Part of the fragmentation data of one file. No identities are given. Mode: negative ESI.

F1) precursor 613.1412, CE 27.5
peaks <- data.frame(mz = c(78.958, 93.033, 96.959, 123.008, 124.016, 125.023, 137.023, 139.039, 149.995, 168.006, 169.013, 281.066, 451.083, 613.140),
  intensity = c(12, 16, 11, 11, 26, 46, 28, 8, 37, 72, 9, 12, 11, 100))

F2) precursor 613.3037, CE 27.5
peaks <- data.frame(mz = c(59.013, 111.019, 119.049, 134.060, 136.076, 146.060, 163.039, 180.066, 191.082, 266.119, 327.135, 378.146, 432.229, 613.304),
  intensity = c(8, 17, 11, 15, 10, 27, 9, 31, 8, 15, 23, 9, 9, 100))

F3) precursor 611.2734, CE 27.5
peaks <- data.frame(mz = c(59.013, 78.958, 79.956, 96.959, 96.968, 98.024, 277.217, 351.062),
  intensity = c(2, 48, 5, 100, 67, 2, 7, 3))

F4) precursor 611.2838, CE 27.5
peaks <- data.frame(mz = c(59.013, 78.958, 96.968, 152.995, 191.056, 195.138, 223.001, 241.012, 277.217, 293.213, 295.228, 296.231, 315.049, 611.284),
  intensity = c(5, 61, 11, 78, 4, 17, 9, 25, 18, 3, 64, 7, 12, 100))

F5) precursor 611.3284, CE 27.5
peaks <- data.frame(mz = c(59.013, 71.013, 73.028, 83.013, 85.028, 89.023, 101.023, 113.023, 119.034, 173.045, 191.055, 431.264, 449.276, 611.328),
  intensity = c(26, 22, 4, 3, 7, 8, 12, 6, 3, 3, 6, 4, 19, 100))

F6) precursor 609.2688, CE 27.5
peaks <- data.frame(mz = c(59.012, 61.987, 78.958, 96.968, 137.024, 152.995, 195.139, 223.001, 223.134, 241.011, 275.200, 293.212, 315.049, 609.268),
  intensity = c(7, 8, 58, 12, 4, 74, 8, 7, 5, 24, 4, 40, 12, 100))

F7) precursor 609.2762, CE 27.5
peaks <- data.frame(mz = c(59.013, 71.013, 89.023, 101.023, 113.023, 119.034, 179.055, 227.034, 255.030, 256.034, 283.024, 284.032, 285.040, 447.092),
  intensity = c(48, 34, 47, 18, 14, 19, 22, 50, 94, 13, 18, 100, 56, 15))

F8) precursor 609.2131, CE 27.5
peaks <- data.frame(mz = c(91.054, 93.033, 109.028, 121.028, 135.044, 136.048, 147.044, 160.052, 175.076, 459.182, 473.158, 487.178, 581.217, 609.212),
  intensity = c(18, 4, 19, 12, 100, 4, 6, 3, 6, 4, 4, 5, 6, 15))

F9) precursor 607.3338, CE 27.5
peaks <- data.frame(mz = c(59.013, 71.013, 85.028, 101.023, 135.044, 161.060, 163.076, 175.075, 179.071, 193.086, 341.139, 359.150, 401.161, 503.323),
  intensity = c(100, 21, 13, 11, 16, 67, 11, 16, 35, 56, 75, 13, 15, 36))

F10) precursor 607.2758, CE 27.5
peaks <- data.frame(mz = c(85.028, 108.021, 109.029, 152.011, 153.019, 315.072, 316.075, 445.223),
  intensity = c(3, 50, 20, 48, 34, 100, 7, 4))

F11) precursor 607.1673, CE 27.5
peaks <- data.frame(mz = c(59.012, 71.012, 93.033, 101.023, 113.023, 119.049, 120.052, 137.023, 163.039, 191.056, 281.066, 445.114, 446.116, 607.167),
  intensity = c(7, 8, 15, 7, 4, 100, 4, 35, 53, 4, 33, 89, 10, 3))

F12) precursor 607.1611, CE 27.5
peaks <- data.frame(mz = c(65.038, 107.049, 109.028, 135.044, 137.023, 151.039, 177.019, 179.034, 227.071, 241.051, 255.066, 359.092, 589.152, 607.161),
  intensity = c(11, 10, 61, 17, 100, 22, 9, 58, 10, 26, 9, 16, 10, 65))

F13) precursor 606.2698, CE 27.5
peaks <- data.frame(mz = c(78.958, 96.968, 134.046, 150.979, 211.001, 328.045, 346.056, 347.058),
  intensity = c(100, 27, 14, 2, 2, 2, 63, 3))

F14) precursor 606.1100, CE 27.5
peaks <- data.frame(mz = c(59.013, 137.024, 148.016, 162.019, 177.019, 186.019, 202.998, 204.030, 230.009, 340.046, 357.047, 426.105, 452.083, 562.120),
  intensity = c(27, 19, 29, 20, 97, 22, 28, 100, 48, 43, 23, 79, 79, 51))

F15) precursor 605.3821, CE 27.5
peaks <- data.frame(mz = c(121.101, 125.096, 185.118, 207.100, 245.190, 291.197, 292.201, 313.178, 314.182),
  intensity = c(9, 3, 6, 4, 8, 27, 3, 100, 9))

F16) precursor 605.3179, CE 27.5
peaks <- data.frame(mz = c(59.013, 61.987, 71.012, 73.028, 85.028, 93.033, 101.023, 116.927, 135.044, 173.045, 191.056, 357.265, 358.267, 561.329),
  intensity = c(79, 6, 16, 7, 8, 7, 11, 15, 10, 7, 16, 100, 8, 38))

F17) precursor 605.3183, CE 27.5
peaks <- data.frame(mz = c(59.013, 71.013, 89.023, 101.023, 109.028, 113.023, 135.044, 136.047, 191.055, 197.117, 253.093, 291.198, 309.207, 561.227),
  intensity = c(100, 20, 15, 13, 11, 11, 40, 12, 27, 20, 26, 27, 64, 12))

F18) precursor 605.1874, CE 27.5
peaks <- data.frame(mz = c(59.012, 71.012, 73.028, 83.013, 85.028, 89.023, 93.033, 101.023, 113.023, 135.044, 137.023, 173.044, 191.056, 431.228),
  intensity = c(100, 51, 33, 15, 17, 18, 26, 41, 22, 37, 17, 51, 27, 20))

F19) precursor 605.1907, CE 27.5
peaks <- data.frame(mz = c(59.013, 71.013, 73.028, 83.013, 85.028, 101.023, 113.023, 135.044, 219.102, 220.106, 221.108, 357.265, 382.174, 383.178),
  intensity = c(100, 53, 59, 21, 14, 54, 19, 26, 69, 47, 15, 22, 25, 23))

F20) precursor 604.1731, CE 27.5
peaks <- data.frame(mz = c(71.013, 85.028, 89.023, 96.044, 113.023, 129.019, 158.045, 250.839, 262.057, 341.109, 410.234, 491.548, 513.916, 604.181),
  intensity = c(32, 73, 18, 100, 23, 16, 26, 9, 82, 28, 11, 11, 10, 11))

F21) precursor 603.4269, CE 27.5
peaks <- data.frame(mz = c(121.101, 137.096, 151.112, 171.102, 247.206, 275.201, 289.182, 291.197, 292.199, 293.212, 309.207, 310.211, 311.222, 603.421),
  intensity = c(6, 3, 5, 31, 7, 17, 3, 100, 12, 22, 98, 15, 29, 6))

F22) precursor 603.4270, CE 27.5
peaks <- data.frame(mz = c(123.080, 139.112, 171.102, 201.113, 277.217, 291.197, 293.212, 307.191, 309.207, 311.222, 312.227, 325.202, 343.212, 603.427),
  intensity = c(6, 6, 10, 7, 11, 9, 12, 8, 35, 100, 11, 13, 11, 14))

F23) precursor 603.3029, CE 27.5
peaks <- data.frame(mz = c(59.013, 60.992, 78.958, 87.008, 88.003, 88.987, 89.023, 90.026, 167.010, 305.249, 530.326, 585.313),
  intensity = c(4, 2, 5, 6, 11, 21, 100, 2, 2, 5, 3, 2))

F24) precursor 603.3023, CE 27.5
peaks <- data.frame(mz = c(59.013, 61.987, 71.013, 75.007, 93.033, 101.023, 135.044, 165.040, 191.056, 209.117, 245.190, 253.092, 289.181, 307.191),
  intensity = c(77, 17, 16, 14, 11, 16, 12, 20, 25, 14, 16, 35, 100, 74))

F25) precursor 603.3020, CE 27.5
peaks <- data.frame(mz = c(59.013, 87.007, 88.003, 88.987, 89.023, 277.216),
  intensity = c(4, 8, 11, 11, 100, 2))

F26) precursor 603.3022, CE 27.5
peaks <- data.frame(mz = c(59.013, 71.012, 97.065, 101.023, 135.044, 165.127, 209.118, 227.129, 245.191, 253.092, 263.202, 289.181, 307.191, 445.207),
  intensity = c(65, 15, 11, 13, 22, 14, 44, 16, 14, 33, 21, 30, 100, 17))

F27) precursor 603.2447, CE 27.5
peaks <- data.frame(mz = c(59.013, 71.013, 73.028, 83.013, 101.023, 113.023, 175.076, 189.091, 193.086, 201.091, 205.087, 219.102, 381.171, 603.246),
  intensity = c(77, 43, 66, 20, 47, 10, 9, 15, 15, 16, 10, 100, 54, 33))

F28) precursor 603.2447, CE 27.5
peaks <- data.frame(mz = c(59.013, 71.013, 73.028, 83.013, 89.023, 101.023, 113.023, 161.045, 189.092, 193.086, 201.091, 219.102, 381.171, 603.245),
  intensity = c(81, 35, 70, 20, 8, 50, 15, 9, 16, 12, 14, 100, 52, 33))

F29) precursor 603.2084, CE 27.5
peaks <- data.frame(mz = c(59.012, 71.013, 73.028, 83.013, 89.023, 91.054, 101.023, 109.029, 113.023, 121.028, 135.044, 337.144, 355.155, 559.219),
  intensity = c(90, 39, 68, 14, 9, 14, 52, 9, 14, 14, 100, 27, 17, 38))

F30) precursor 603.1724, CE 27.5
peaks <- data.frame(mz = c(59.013, 71.013, 73.028, 83.013, 91.054, 101.023, 113.023, 135.044, 161.024, 175.076, 191.056, 319.097, 337.108, 559.181),
  intensity = c(69, 26, 34, 9, 9, 29, 10, 44, 100, 46, 12, 15, 15, 15))

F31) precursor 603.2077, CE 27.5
peaks <- data.frame(mz = c(59.012, 71.012, 91.054, 135.044, 149.060, 173.045, 177.091, 191.055, 203.107, 219.102, 253.092, 289.181, 307.192, 339.160),
  intensity = c(34, 7, 10, 100, 6, 6, 6, 9, 19, 13, 9, 24, 19, 18))

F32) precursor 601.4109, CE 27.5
peaks <- data.frame(mz = c(119.086, 137.096, 139.112, 171.102, 185.117, 201.113, 247.206, 273.187, 291.197, 292.199, 309.207, 310.210, 601.413),
  intensity = c(3, 9, 2, 19, 2, 2, 2, 2, 43, 4, 100, 9, 2))

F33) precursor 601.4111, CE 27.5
peaks <- data.frame(mz = c(69.033, 119.086, 137.096, 139.112, 171.102, 172.105, 201.113, 273.186, 291.197, 292.199, 309.207, 310.211),
  intensity = c(3, 5, 14, 3, 47, 2, 4, 3, 32, 3, 100, 9))

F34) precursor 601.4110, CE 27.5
peaks <- data.frame(mz = c(107.085, 125.096, 139.112, 171.102, 201.112, 213.113, 247.206, 291.197, 292.199, 309.207, 310.210),
  intensity = c(2, 3, 3, 4, 2, 2, 4, 23, 2, 100, 9))

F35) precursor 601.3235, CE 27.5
peaks <- data.frame(mz = c(87.007, 88.003, 277.217),
  intensity = c(100, 12, 11))

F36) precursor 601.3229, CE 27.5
peaks <- data.frame(mz = c(57.033, 97.065, 123.080, 125.096, 126.100, 169.086, 187.097, 188.100, 243.123, 261.134, 431.228, 432.232, 601.323),
  intensity = c(4, 12, 7, 100, 5, 3, 77, 3, 2, 10, 30, 3, 69))

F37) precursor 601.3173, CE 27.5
peaks <- data.frame(mz = c(137.096, 171.102, 177.092, 253.050, 265.050, 291.196, 308.105, 309.113, 309.207, 321.113, 348.100, 517.293, 583.307, 601.317),
  intensity = c(5, 14, 6, 10, 22, 12, 9, 9, 15, 5, 8, 5, 10, 100))

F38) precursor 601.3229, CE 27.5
peaks <- data.frame(mz = c(59.013, 71.013, 85.028, 87.008, 89.023, 101.023, 113.023, 119.034, 161.045, 179.055, 277.217, 291.233, 323.098, 341.109),
  intensity = c(47, 56, 16, 71, 40, 33, 39, 15, 14, 23, 100, 30, 15, 51))

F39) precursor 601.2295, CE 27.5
peaks <- data.frame(mz = c(59.013, 71.013, 73.028, 83.013, 101.023, 134.036, 159.044, 189.091, 191.071, 203.071, 217.087, 293.212, 379.155, 601.229),
  intensity = c(67, 43, 46, 16, 42, 14, 16, 18, 13, 16, 100, 23, 75, 30))

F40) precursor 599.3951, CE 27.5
peaks <- data.frame(mz = c(65.038, 71.049, 97.065, 121.065, 125.096, 137.096, 171.102, 185.118, 209.117, 211.133, 235.133, 289.181, 291.196, 307.191),
  intensity = c(54, 19, 41, 67, 31, 19, 100, 44, 26, 18, 52, 34, 33, 83))

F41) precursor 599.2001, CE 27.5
peaks <- data.frame(mz = c(59.012, 85.028, 93.033, 96.959, 101.060, 135.044, 137.024, 173.045, 179.034, 191.055, 275.114, 335.077, 353.088, 599.197),
  intensity = c(5, 3, 8, 100, 3, 9, 3, 10, 6, 44, 4, 3, 6, 7))

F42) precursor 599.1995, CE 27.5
peaks <- data.frame(mz = c(59.012, 71.013, 85.028, 93.033, 96.959, 135.044, 161.024, 173.045, 179.034, 191.055, 192.059, 275.114, 353.087, 599.197),
  intensity = c(7, 5, 8, 14, 74, 13, 6, 12, 10, 100, 4, 6, 12, 10))

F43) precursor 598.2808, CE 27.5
peaks <- data.frame(mz = c(58.029, 74.023, 86.023, 99.055, 128.034, 135.055, 143.045, 146.045, 179.046, 210.088, 254.078, 272.089, 325.184, 598.280),
  intensity = c(14, 27, 12, 23, 73, 8, 95, 11, 25, 23, 59, 100, 8, 29))

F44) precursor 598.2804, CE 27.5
peaks <- data.frame(mz = c(58.029, 59.013, 74.023, 86.023, 99.055, 128.034, 143.045, 160.007, 179.046, 210.088, 254.078, 272.089, 288.066, 306.077),
  intensity = c(9, 6, 18, 8, 15, 44, 62, 16, 13, 12, 18, 30, 11, 100))

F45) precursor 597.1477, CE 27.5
peaks <- data.frame(mz = c(59.013, 61.987, 71.013, 85.028, 89.023, 93.033, 101.023, 108.021, 109.029, 137.023, 152.011, 153.018, 399.145, 597.146),
  intensity = c(40, 10, 20, 11, 13, 33, 12, 70, 19, 41, 100, 23, 10, 98))

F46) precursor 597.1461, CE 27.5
peaks <- data.frame(mz = c(71.012, 93.033, 96.959, 108.021, 109.028, 137.023, 152.011, 153.018, 154.022, 281.066, 315.073, 417.157, 435.093, 597.145),
  intensity = c(2, 5, 14, 6, 78, 10, 5, 100, 4, 4, 3, 3, 15, 22))

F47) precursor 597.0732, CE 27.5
peaks <- data.frame(mz = c(59.013, 137.023, 139.003, 151.003, 154.998, 177.019, 178.998, 181.013, 191.055, 231.029, 259.024, 287.021, 303.015, 331.009),
  intensity = c(57, 41, 40, 32, 37, 34, 38, 32, 35, 29, 35, 42, 33, 100))

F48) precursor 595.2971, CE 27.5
peaks <- data.frame(mz = c(59.013, 71.013, 73.028, 83.013, 85.028, 89.023, 101.023, 113.023, 191.055, 197.117, 431.268, 533.295, 551.307, 552.312),
  intensity = c(100, 15, 8, 4, 8, 5, 11, 6, 11, 6, 6, 5, 79, 14))

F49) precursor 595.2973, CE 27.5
peaks <- data.frame(mz = c(59.013, 71.013, 85.028, 89.023, 101.023, 109.028, 113.023, 119.034, 135.044, 161.024, 191.056, 433.114, 535.276, 536.279),
  intensity = c(100, 55, 12, 57, 30, 37, 21, 24, 24, 33, 11, 23, 66, 11))

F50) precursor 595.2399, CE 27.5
peaks <- data.frame(mz = c(59.013, 71.012, 85.028, 93.033, 109.029, 173.045, 191.055, 283.134, 327.160, 353.139, 359.187, 371.150, 403.176, 404.179),
  intensity = c(14, 6, 14, 8, 4, 5, 100, 6, 5, 8, 5, 14, 33, 4))

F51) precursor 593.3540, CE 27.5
peaks <- data.frame(mz = c(59.013, 70.073, 71.013, 85.028, 101.023, 113.023, 134.037, 149.060, 163.039, 191.055, 235.097, 371.149, 489.344, 549.327),
  intensity = c(100, 10, 12, 9, 9, 8, 11, 30, 29, 11, 19, 64, 22, 17))

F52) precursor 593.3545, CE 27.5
peaks <- data.frame(mz = c(59.013, 71.013, 73.028, 85.028, 89.023, 101.023, 113.023, 135.044, 137.023, 191.055, 371.150, 489.343, 490.345, 507.354),
  intensity = c(100, 16, 9, 12, 6, 10, 10, 8, 5, 9, 6, 43, 7, 19))

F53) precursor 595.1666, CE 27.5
peaks <- data.frame(mz = c(59.013, 71.013, 73.028, 83.013, 85.028, 93.034, 95.013, 101.023, 149.024, 167.034, 173.045, 191.055, 533.166, 551.177),
  intensity = c(100, 56, 34, 14, 15, 13, 58, 32, 11, 23, 15, 35, 15, 14))

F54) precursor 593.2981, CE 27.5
peaks <- data.frame(mz = c(58.029, 59.013, 71.013, 111.019, 119.049, 129.102, 146.061, 171.113, 180.066, 191.056, 257.129, 266.119, 327.135, 593.298),
  intensity = c(9, 24, 8, 8, 10, 10, 7, 8, 23, 13, 12, 13, 15, 100))

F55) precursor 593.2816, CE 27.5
peaks <- data.frame(mz = c(58.005, 59.013, 71.013, 72.992, 85.028, 87.007, 89.023, 101.023, 113.023, 119.034, 143.034, 179.056, 428.686, 585.670),
  intensity = c(3, 100, 44, 4, 7, 4, 66, 19, 19, 19, 4, 17, 3, 3))

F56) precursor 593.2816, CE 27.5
peaks <- data.frame(mz = c(59.013, 71.013, 73.028, 85.028, 89.023, 101.023, 113.023, 119.034, 143.034, 161.045, 179.055, 191.055, 507.021, 533.261),
  intensity = c(100, 47, 4, 9, 70, 29, 24, 40, 8, 8, 25, 5, 4, 32))

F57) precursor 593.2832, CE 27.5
peaks <- data.frame(mz = c(59.013, 71.012, 73.028, 85.028, 101.023, 137.024, 151.039, 181.050, 387.145, 388.148, 389.152, 389.255, 431.134, 549.292),
  intensity = c(100, 16, 10, 10, 13, 10, 11, 11, 17, 10, 12, 12, 14, 67))

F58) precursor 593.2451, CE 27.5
peaks <- data.frame(mz = c(59.013, 71.012, 89.023, 99.044, 190.063, 205.086, 207.138, 208.074, 251.128, 255.030, 284.033, 285.040, 359.150, 431.192),
  intensity = c(38, 23, 18, 20, 21, 19, 24, 15, 53, 21, 24, 32, 100, 51))

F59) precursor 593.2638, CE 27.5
peaks <- data.frame(mz = c(59.013, 71.012, 78.985, 79.956, 80.964, 94.980, 121.028, 148.990, 152.985, 164.985, 225.007, 284.033, 443.206, 593.262),
  intensity = c(5, 8, 5, 33, 62, 15, 5, 6, 6, 10, 19, 5, 5, 100))

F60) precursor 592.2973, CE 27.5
peaks <- data.frame(mz = c(61.987),
  intensity = c(100))

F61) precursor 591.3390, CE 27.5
peaks <- data.frame(mz = c(59.013, 71.013, 73.028, 85.028, 89.023, 93.033, 101.023, 109.028, 113.023, 135.044, 173.045, 191.055, 487.328, 591.346),
  intensity = c(100, 28, 18, 15, 10, 12, 14, 13, 12, 22, 12, 21, 14, 10))

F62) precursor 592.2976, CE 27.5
peaks <- data.frame(mz = c(61.987),
  intensity = c(100))

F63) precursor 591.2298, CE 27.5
peaks <- data.frame(mz = c(59.013, 71.013, 89.023, 101.023, 113.023, 119.034, 161.133, 179.055, 187.112, 205.123, 229.123, 249.113, 411.166, 429.176),
  intensity = c(96, 53, 58, 29, 28, 21, 23, 19, 43, 60, 14, 100, 18, 100))

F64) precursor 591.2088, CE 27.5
peaks <- data.frame(mz = c(59.013, 71.013, 73.028, 83.013, 101.023, 113.023, 136.016, 151.003, 151.039, 166.026, 181.050, 357.097, 387.145, 388.149),
  intensity = c(70, 24, 30, 9, 30, 12, 45, 12, 57, 28, 33, 10, 100, 9))

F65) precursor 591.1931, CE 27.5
peaks <- data.frame(mz = c(99.044, 100.047, 161.045, 261.098, 262.101),
  intensity = c(100, 2, 4, 43, 3))

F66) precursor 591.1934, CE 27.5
peaks <- data.frame(mz = c(71.013, 99.044, 100.047, 161.045, 261.098, 262.101),
  intensity = c(2, 100, 3, 4, 34, 2))

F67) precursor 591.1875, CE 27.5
peaks <- data.frame(mz = c(59.013, 109.028, 121.028, 133.029, 135.044, 153.018, 173.060, 175.039, 175.076, 497.124, 515.134, 555.165, 573.177, 591.187),
  intensity = c(47, 86, 23, 26, 62, 42, 24, 27, 27, 28, 25, 20, 32, 100))

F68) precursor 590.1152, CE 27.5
peaks <- data.frame(mz = c(59.013, 137.023, 162.019, 163.003, 164.034, 177.019, 204.030, 297.039, 306.041, 323.044, 324.051, 341.054, 426.105, 546.125),
  intensity = c(55, 42, 46, 32, 33, 100, 85, 28, 58, 43, 100, 40, 53, 84))

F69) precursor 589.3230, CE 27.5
peaks <- data.frame(mz = c(75.007),
  intensity = c(100))

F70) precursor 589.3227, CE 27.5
peaks <- data.frame(mz = c(59.013, 71.012, 89.023, 101.023, 113.023, 121.101, 171.102, 235.082, 235.169, 253.093, 275.202, 276.205, 293.212, 294.216),
  intensity = c(36, 6, 6, 7, 5, 7, 23, 3, 2, 33, 35, 4, 100, 12))

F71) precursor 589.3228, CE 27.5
peaks <- data.frame(mz = c(59.013, 71.013, 89.023, 101.023, 109.028, 121.101, 135.044, 171.102, 253.093, 275.202, 276.204, 293.212, 294.215, 571.198),
  intensity = c(34, 9, 8, 8, 4, 8, 8, 26, 35, 30, 4, 100, 12, 6))

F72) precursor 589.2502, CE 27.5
peaks <- data.frame(mz = c(59.013, 71.013, 73.028, 83.013, 85.028, 89.023, 101.023, 113.024, 131.034, 143.034, 149.045, 161.044, 233.154, 455.228),
  intensity = c(100, 42, 49, 13, 8, 12, 47, 22, 6, 6, 10, 16, 7, 6))

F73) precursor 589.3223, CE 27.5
peaks <- data.frame(mz = c(72.992, 75.007),
  intensity = c(2, 100))

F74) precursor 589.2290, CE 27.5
peaks <- data.frame(mz = c(59.012, 71.013, 85.028, 93.033, 101.023, 109.028, 135.028, 135.044, 165.055, 173.045, 191.055, 203.107, 217.086, 341.139),
  intensity = c(100, 29, 20, 23, 14, 21, 15, 56, 33, 23, 48, 22, 18, 52))

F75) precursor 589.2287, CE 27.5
peaks <- data.frame(mz = c(59.013, 71.013, 73.028, 96.959, 101.023, 135.044, 161.060, 193.087, 201.092, 205.086, 219.102, 231.102, 367.155, 369.119),
  intensity = c(43, 21, 31, 19, 27, 20, 34, 19, 14, 23, 100, 17, 12, 36))

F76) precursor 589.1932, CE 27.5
peaks <- data.frame(mz = c(91.054, 109.028, 121.028, 134.037, 135.044, 147.044, 163.075, 189.091, 193.087, 201.091, 205.086, 219.102, 341.139, 545.203),
  intensity = c(14, 11, 27, 10, 100, 16, 18, 75, 10, 13, 49, 69, 54, 35))

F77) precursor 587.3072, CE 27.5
peaks <- data.frame(mz = c(59.013, 71.012, 89.023, 101.023, 113.023, 165.128, 247.206, 253.093, 273.185, 291.197, 292.200),
  intensity = c(16, 4, 4, 5, 2, 14, 6, 17, 4, 100, 9))

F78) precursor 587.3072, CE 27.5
peaks <- data.frame(mz = c(59.013, 71.012, 89.023, 101.023, 135.044, 154.087, 165.128, 173.045, 191.055, 247.206, 253.093, 273.187, 291.197, 292.200),
  intensity = c(24, 5, 4, 5, 3, 3, 14, 4, 6, 7, 16, 6, 100, 9))

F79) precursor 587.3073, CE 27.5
peaks <- data.frame(mz = c(59.012, 71.013, 71.049, 89.023, 97.065, 101.023, 135.044, 161.060, 203.107, 219.139, 235.170, 253.093, 291.197, 292.201),
  intensity = c(25, 7, 16, 4, 4, 6, 2, 6, 4, 3, 3, 21, 100, 10))

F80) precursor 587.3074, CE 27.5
peaks <- data.frame(mz = c(59.013, 71.013, 71.049, 89.023, 97.064, 101.023, 109.028, 135.044, 179.034, 191.055, 253.093, 291.196, 292.201, 339.159),
  intensity = c(24, 8, 13, 5, 4, 6, 4, 30, 8, 4, 27, 100, 8, 11))

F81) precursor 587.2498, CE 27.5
peaks <- data.frame(mz = c(59.012, 67.018, 117.070, 135.044, 147.044, 149.060, 153.055, 159.044, 161.060, 165.055, 179.071, 217.123, 383.186, 384.190),
  intensity = c(7, 7, 7, 34, 12, 6, 11, 6, 100, 20, 37, 19, 77, 9))

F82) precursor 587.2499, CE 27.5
peaks <- data.frame(mz = c(134.036, 135.044, 147.044, 148.052, 160.052, 163.076, 175.076, 177.091, 189.091, 193.086, 203.107, 204.110, 383.186, 384.190),
  intensity = c(6, 4, 4, 13, 4, 4, 4, 22, 9, 15, 100, 6, 38, 4))

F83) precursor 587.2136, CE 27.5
peaks <- data.frame(mz = c(59.012, 91.054, 93.033, 109.028, 121.028, 135.044, 136.048, 147.044, 159.044, 217.123, 291.197, 339.160, 340.162, 543.224),
  intensity = c(4, 13, 3, 14, 14, 100, 5, 8, 4, 17, 4, 40, 5, 11))

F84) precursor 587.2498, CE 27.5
peaks <- data.frame(mz = c(59.013, 71.013, 73.028, 83.013, 101.023, 113.023, 147.044, 148.052, 161.044, 177.091, 203.107, 291.196, 365.176, 587.250),
  intensity = c(86, 58, 73, 26, 63, 14, 12, 14, 11, 17, 100, 8, 41, 23))

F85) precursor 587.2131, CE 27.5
peaks <- data.frame(mz = c(62.058, 91.054, 109.029, 112.140, 121.028, 135.044, 136.047, 147.044, 159.044, 217.123, 229.292, 339.159, 340.162, 382.852),
  intensity = c(3, 10, 15, 3, 11, 100, 3, 5, 2, 17, 2, 48, 4, 3))

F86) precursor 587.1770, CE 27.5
peaks <- data.frame(mz = c(59.013, 71.013, 73.028, 83.013, 101.023, 113.023, 119.049, 135.044, 157.065, 191.055, 321.113, 322.117, 543.187, 544.189),
  intensity = c(55, 30, 32, 9, 26, 7, 100, 5, 5, 13, 66, 8, 27, 5))

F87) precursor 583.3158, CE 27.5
peaks <- data.frame(mz = c(71.013, 78.985, 79.956, 80.964, 94.980, 106.980, 125.023, 134.975, 148.991, 152.985, 164.985, 225.007, 305.176, 583.316),
  intensity = c(7, 8, 10, 69, 17, 3, 4, 5, 5, 5, 12, 15, 4, 100))

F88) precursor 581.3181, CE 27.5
peaks <- data.frame(mz = c(59.013, 71.013, 73.028, 85.028, 89.023, 93.033, 101.023, 113.023, 173.045, 191.055, 363.182, 477.307, 495.316, 521.333),
  intensity = c(100, 34, 22, 23, 12, 11, 25, 21, 15, 40, 18, 55, 13, 45))

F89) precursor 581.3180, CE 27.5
peaks <- data.frame(mz = c(59.013, 69.995, 71.013, 85.028, 93.033, 101.023, 109.028, 113.023, 173.045, 191.055, 407.170, 477.308, 478.311, 495.316),
  intensity = c(100, 18, 34, 25, 33, 25, 13, 16, 41, 56, 11, 91, 19, 15))

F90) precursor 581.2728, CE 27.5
peaks <- data.frame(mz = c(59.012, 71.013, 85.028, 93.033, 96.959, 109.028, 135.044, 173.045, 191.055, 253.093, 291.197, 309.207, 545.298, 546.296),
  intensity = c(48, 10, 9, 15, 9, 10, 12, 15, 27, 24, 17, 100, 53, 9))

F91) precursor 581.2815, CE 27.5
peaks <- data.frame(mz = c(59.013, 61.987, 71.013, 85.028, 93.033, 103.039, 135.044, 137.023, 157.050, 173.045, 191.055, 247.082, 345.171, 563.212),
  intensity = c(100, 7, 35, 6, 17, 23, 6, 12, 10, 29, 57, 14, 6, 7))

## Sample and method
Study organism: Morus alba
Acquired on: Q Exactive
Data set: Reference metabolome of Morus alba, several tissues, redundant spectra removed
